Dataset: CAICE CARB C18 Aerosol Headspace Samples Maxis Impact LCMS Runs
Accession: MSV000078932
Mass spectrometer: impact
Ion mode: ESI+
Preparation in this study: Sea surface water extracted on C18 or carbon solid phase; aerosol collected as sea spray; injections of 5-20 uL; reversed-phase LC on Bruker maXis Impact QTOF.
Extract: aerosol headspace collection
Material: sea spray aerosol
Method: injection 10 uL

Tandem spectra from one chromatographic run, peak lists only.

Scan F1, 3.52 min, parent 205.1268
131.0605 100
104.0494 27
132.0641 25
145.0752 18
203.1559 17
146.0821 16
133.0753 15
159.0997 14
120.0550 12
142.9738 10
104.0174 9
161.0986 9
109.1082 9
188.1096 9
119.0268 9
138.0636 9
157.0779 8
157.1452 8
158.0914 8
139.0679 8
143.0665 8
178.1348 8
156.0651 8
183.0975 8
197.1006 8
112.0231 7
121.0072 7
133.9631 7

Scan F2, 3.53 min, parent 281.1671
225.1194 100
238.1227 71
147.0941 63
223.1066 55
279.1656 53
237.1162 50
119.0615 47
182.0790 47
222.0862 44
237.9156 41
188.1314 41
222.1108 41
252.1579 39
145.0141 38
151.1116 37
172.0643 35
106.0637 34
197.0140 33
131.0629 33
121.0797 32
167.9289 32
191.0393 32
208.0935 32
201.1357 32
226.1089 32
159.0957 31
180.9674 30
200.1217 30

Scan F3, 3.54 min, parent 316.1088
183.0784 100
182.0719 54
184.0845 15
187.1303 5
211.1141 5
226.1182 5
185.1124 4
135.0625 4
227.1112 4
281.1613 4

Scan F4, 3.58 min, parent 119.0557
119.0597 100
92.0496 46
114.0593 10
117.0672 9
116.9790 9
79.9101 6
102.0312 6

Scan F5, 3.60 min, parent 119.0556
92.0472 100
102.0352 27
98.9315 26
90.8682 18

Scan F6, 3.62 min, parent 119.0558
92.0462 100
102.0332 68
90.1247 50
86.9493 48
65.0376 46

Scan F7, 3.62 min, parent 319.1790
133.0752 100
173.0637 67
212.9783 67
157.0721 66
175.1205 63
276.1342 60
147.0871 58
119.0601 57
275.1335 55
181.0825 54
123.0856 47
304.1681 46
201.0991 45
137.0351 45
158.0715 45
220.9984 44
161.0773 43
212.0043 42
199.1420 41
289.1613 41
168.9975 40
171.0902 40
200.1274 40
261.0941 40
105.0320 39
157.9590 39
191.9806 39
159.0987 38

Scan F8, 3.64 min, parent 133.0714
92.0490 100
118.0501 45
131.0621 36
104.0513 31
93.0506 21
106.0638 17
94.0694 15
91.0408 13
116.0465 13
95.0673 13
96.8968 13
121.0204 13
56.8987 12
122.8562 11
85.9822 11
119.0568 10

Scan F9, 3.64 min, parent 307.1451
159.0920 100
131.0608 66
189.1034 50
160.0955 9
190.1073 8
132.0632 7
104.0477 5
263.0882 5
305.1735 5

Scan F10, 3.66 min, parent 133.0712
92.0489 100
131.0611 79
106.0637 70
118.0528 61
104.0456 30
93.0564 25
119.0543 19
49.0190 18
78.8769 16
47.8976 16
80.9625 16

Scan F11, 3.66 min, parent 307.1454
159.0917 100
131.0603 79
189.1030 42
160.0934 11
190.1056 11
132.0632 6
104.0485 6
119.0590 5

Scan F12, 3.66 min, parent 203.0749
157.0764 100
158.0838 56
185.0727 36
144.0673 28
129.0449 23
143.0615 20
159.0898 16
132.0680 15
130.0652 12
102.0300 8
171.0995 8
130.0399 7
145.0731 6
117.0575 6
186.0786 6
131.0648 5
155.0619 5
156.0654 5
116.0473 5

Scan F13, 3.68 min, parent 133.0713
92.0469 100
131.0602 53
118.0509 22
106.0609 15
91.0436 12
71.0351 9
93.1227 9
68.9025 9
104.0505 9
116.0474 8
118.0330 8
60.0125 8
117.0627 7
91.9653 7
94.0599 7

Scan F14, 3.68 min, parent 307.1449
159.0925 100
189.1022 40
131.0591 40
305.1618 15
263.0960 12
160.0961 11
261.1150 11
104.0486 9
132.0622 8
235.0983 8
145.0767 7
133.0765 7
262.1224 7
187.1150 7
159.1211 6
98.9808 5
163.0605 5
143.0586 5
183.9327 5
163.9582 5
235.2635 5
129.0422 4
225.0251 4
104.0011 4
186.9766 4
144.0474 4
234.0876 4
270.0410 4

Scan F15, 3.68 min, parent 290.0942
245.0835 100
273.0780 67
247.1011 13
274.0792 13
246.0863 12

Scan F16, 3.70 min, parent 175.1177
132.0684 100
131.0599 33
145.0760 13
133.0724 12
119.0593 6

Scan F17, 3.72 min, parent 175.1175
132.0679 100
131.0606 29
145.0759 16
133.0725 9
119.0595 7
146.0814 6

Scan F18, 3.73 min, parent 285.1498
223.1252 100
267.1492 70
225.1373 53
187.0848 49
224.1321 49
119.0588 48
247.1011 42
198.0564 38
268.1444 37
133.0751 37
251.1143 35
242.1404 35
199.1280 31
209.1077 28
268.1504 27
183.0949 26
109.9782 23
223.0907 22
131.0636 21
146.0936 21
171.1447 21
210.1115 21
200.1339 20
221.0751 20
108.0824 19
159.0970 19
204.0936 19
207.0904 19

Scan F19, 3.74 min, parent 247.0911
129.0448 100
119.0593 71
220.0876 42
130.0419 21
102.0330 17
147.0536 13
120.0628 12
144.0548 10
221.0901 10
156.0556 5
230.0805 4

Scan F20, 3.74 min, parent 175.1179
132.0683 100
131.0603 25
145.0753 22
133.0710 11
119.0594 7

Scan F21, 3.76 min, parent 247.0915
129.0441 100
119.0598 79
220.0881 62
130.0423 20
147.0554 11
120.0604 10
102.0344 9
144.0591 8
92.0484 7
131.0590 7
221.0938 6
120.0424 5

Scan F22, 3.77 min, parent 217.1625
145.0764 100
146.0807 15
160.1003 7
132.9580 5
142.9511 5
170.0419 5
159.0918 4

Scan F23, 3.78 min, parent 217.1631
145.0765 100
132.9569 13
146.0790 13
159.0925 12
119.0570 12
142.9554 10
131.9499 5
150.9706 5
98.9734 5

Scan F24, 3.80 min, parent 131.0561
104.0496 100
92.0486 60
118.0477 28
93.0570 26
99.0858 15
102.0286 14
50.0155 14
58.0658 13
89.9831 13
97.1161 13
68.9983 12
111.9895 12
106.0637 11
117.0487 10
72.9215 10
85.0461 10
56.0706 10
78.1071 10
45.0425 10

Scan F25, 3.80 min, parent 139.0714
131.0603 100
118.0522 93
119.0601 31
132.0692 21
104.0489 14
91.0412 12
117.0551 8
92.0452 8
133.0743 7
105.0590 5
116.0444 4
116.9891 4

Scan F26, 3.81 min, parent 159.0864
132.0681 100
131.0607 88
159.0898 64
145.0747 34
146.0849 32
119.0599 30
98.9765 26
143.0574 23
133.0710 23
144.0651 18
117.0591 14
118.0494 12
131.0265 11
102.0357 10
152.0935 10
54.9371 10
81.9082 9
156.0204 9
89.9190 9
117.9596 9
130.0359 9
104.0523 8
60.9871 8
133.0491 8
139.0796 8
92.0588 8
91.0408 8

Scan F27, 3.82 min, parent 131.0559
92.0491 100
118.0513 51
104.0476 37
117.0470 22
129.1597 13
119.0506 11
129.0693 10
83.9984 10
102.8604 10
55.9203 10
122.9994 9
51.9395 9
104.9300 9
59.0779 9
93.0613 8

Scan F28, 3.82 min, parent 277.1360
131.0603 100
157.0764 78
275.1298 34
159.0915 29
132.0631 12
158.0802 10
104.0489 6
119.0591 6
147.0920 5
143.0597 5

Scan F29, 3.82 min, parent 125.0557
118.0513 100
104.0475 18
91.0401 13
119.0621 9
105.0535 8
125.0524 5
92.0492 5
106.0186 5
72.0562 4
117.0068 4

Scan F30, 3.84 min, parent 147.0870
132.0684 100
131.0604 47
119.0594 11
133.0714 9

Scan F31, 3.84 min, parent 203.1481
132.0681 100
145.0762 26
131.0601 19
185.1069 13
146.0821 12
133.0717 11
119.0583 8
169.0757 5
143.0618 4

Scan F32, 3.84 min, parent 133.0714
133.0753 100
92.0492 16
131.0605 11
118.0503 8
93.0535 5
104.0511 4
57.0758 3
116.0450 2
118.8987 2
112.0587 2
101.9246 2
123.8631 2

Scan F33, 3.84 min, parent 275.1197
157.0769 100
131.0598 62
158.0789 25
255.1142 14
159.0912 14
119.0589 12
145.0751 11
203.1571 10
273.1243 9
191.9724 9
209.1100 8
104.0498 8
175.0500 7
183.0964 7
185.1063 7
173.0722 7
211.1224 7
227.1201 6
132.9545 6
213.1031 6
147.0919 6
249.1107 6
129.0443 6
156.0679 6
247.0982 6
159.0563 5
195.0887 5
142.9493 5

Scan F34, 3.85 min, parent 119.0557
92.0482 100
77.0594 36
69.0858 32
59.9770 14

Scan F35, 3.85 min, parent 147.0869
132.0684 100
131.0606 44
119.0599 13
133.0702 9

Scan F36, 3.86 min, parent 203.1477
132.0691 100
145.0750 43
131.0600 29
146.0809 16
133.0729 13
185.1085 13
159.0925 9
169.0754 8
170.0809 8
143.0630 7
104.0468 5
130.0585 4
119.0596 4
144.0660 4
186.1142 4

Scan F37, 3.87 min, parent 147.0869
132.0683 100
131.0604 43
133.0712 9
119.0599 9
104.0490 5

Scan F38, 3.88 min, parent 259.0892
98.9741 100
215.1169 45
183.0855 31
158.9957 29
215.1414 28
145.0731 28
132.9552 27
182.0850 27
185.1069 26
119.0644 26
243.1538 25
133.9528 25
199.1250 23
197.1090 22
157.0742 21
257.1600 21
176.0601 18
114.9496 17
160.0905 17
104.0479 16
123.0788 16
140.9857 16
169.0724 16
173.0897 16
209.1146 16
238.9934 16
118.9813 16
234.0421 16

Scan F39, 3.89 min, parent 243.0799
172.0867 100
198.0661 68
98.9752 63
197.1056 38
145.0782 37
123.0803 36
225.0986 33
159.0972 31
218.0888 30
226.0660 29
218.0497 29
169.0857 27
130.0640 26
227.1140 25
156.0598 22
200.0851 21
199.0666 19
171.1016 19
216.0722 18
142.0598 18
150.0623 18
198.1321 18
116.9854 17
118.0621 17
199.1170 17
124.0848 17
131.0602 17
158.9976 17

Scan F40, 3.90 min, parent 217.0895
171.0912 100
132.9580 24
145.0765 22
144.0680 18
199.0868 18
143.0583 15
142.9547 15
131.9497 13
129.0435 12
98.9739 11
150.9694 9
170.0824 7
114.9464 6
132.0698 6
172.0959 6
146.0869 6
157.0780 6
169.0783 6
159.0918 6
128.0434 5
152.0812 5
200.0964 4
162.0743 4
100.9473 4
133.0795 4
111.9874 4
215.1546 4

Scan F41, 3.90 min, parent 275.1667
243.1488 100
215.1546 77
131.0607 56
132.0680 47
133.0709 38
145.0778 33
157.0763 32
132.9581 29
244.1476 28
159.0940 26
98.9710 21
257.1795 18
173.9618 16
255.1516 16
244.1687 15
233.0777 15
191.9715 14
247.1043 14
171.0889 14
216.1611 14
169.0788 14
273.1950 13
197.1062 12
227.1512 12
146.0792 11
234.0878 11
177.0086 11
185.0880 11

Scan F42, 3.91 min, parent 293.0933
247.0993 100
248.1040 28
291.1605 12
275.0946 5
220.0897 4
119.0605 4
129.0432 4

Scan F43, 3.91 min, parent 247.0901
131.0603 100
132.0661 15
104.0491 13
234.0917 11
229.1740 10
129.0444 8
145.0744 6
119.0585 5
221.0812 4
133.0742 4

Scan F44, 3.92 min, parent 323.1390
131.0603 100
145.0760 58
205.0981 26
119.0608 20
146.0809 17
133.0763 11
132.0630 10
175.0911 6
321.1727 5

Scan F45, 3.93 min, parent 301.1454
225.1040 100
283.1458 93
165.0916 70
241.1349 35
123.0809 32
226.1104 30
199.1233 18
183.0931 17
197.1077 17
223.1236 17
284.1487 11
198.1132 8
259.0971 8
184.0979 8
119.0615 7
227.1113 6
166.0951 5
265.1308 5

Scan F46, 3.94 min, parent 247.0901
131.0603 100
133.0750 36
119.0588 14
104.0461 12
159.0908 12
130.0443 12
234.0900 10
129.0452 10
220.0863 9
229.2061 8
146.0872 8
132.0672 6
163.0684 6
168.9278 6
131.1200 6
170.0359 6
145.0022 6
245.0547 5
125.0971 5
159.0607 5
147.1196 5
180.0538 5
183.9411 5
192.0854 5
232.0751 5
75.9360 5
147.0932 5
205.0410 5

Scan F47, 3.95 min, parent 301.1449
225.1032 100
283.1454 85
165.0916 58
123.0808 32
226.1098 24
241.1366 24
223.1235 23
197.1054 22
199.1231 18
183.0932 16
133.0769 12
284.1484 12
166.0932 7
198.1167 7
184.0979 7
259.0987 7
182.0882 5
240.1198 5
145.0797 5
122.0707 4
124.0842 4

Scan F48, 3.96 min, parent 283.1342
224.0831 100
225.0826 23
145.0849 18
197.0718 17
281.1573 15
236.0790 12
175.1169 12
199.9841 12
132.0717 11
156.8963 11
102.0373 11
133.0761 11
161.0987 11
215.1286 11
235.0779 11
145.0166 10
197.1162 10
198.9001 10
127.9963 10
149.0580 10
262.1171 10
166.1274 10
209.7981 10
116.9855 9
159.0532 9
209.0355 9
212.1203 9
223.1173 9

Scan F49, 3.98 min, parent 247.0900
131.0600 100
145.0765 66
245.1662 64
132.0656 61
185.1062 50
187.0900 39
129.0456 27
234.0954 22
119.0585 19
220.0796 18
227.1574 18
146.0868 17
183.0895 17
169.0800 16
120.0575 14
133.0749 13
188.0913 13
186.1159 13
184.1064 12
147.0865 12
147.0478 11
158.0826 11
171.0537 9
228.1353 9
144.0691 9
189.1049 9
227.1183 9
123.0810 8

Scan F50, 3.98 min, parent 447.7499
177.1089 100
166.0965 90
347.0542 81
144.0766 78
381.1203 72
341.0869 66
159.0932 64
253.1195 62
425.2435 60
133.0842 54
161.0557 54
219.1008 54
124.0784 53
155.1003 52
223.1023 52
244.1643 52
267.9799 52
181.0611 51
289.0905 51
122.0639 50
275.1268 50
435.2492 50
199.1271 50
349.0738 50
102.0634 49
207.0619 49
232.1173 49
328.7039 49

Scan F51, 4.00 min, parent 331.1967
133.0745 100
145.0762 65
123.0810 55
98.9749 46
111.0779 44
329.1808 43
209.1041 39
154.0271 35
139.0021 34
285.1613 33
176.0045 32
119.0636 31
196.0521 31
273.2003 31
236.0816 30
146.0870 30
295.2493 30
197.0446 29
235.0113 29
213.0361 28
225.0728 28
129.0376 28
287.1354 28
302.1539 28
139.0771 27
158.9927 27
240.0766 27
215.1157 27
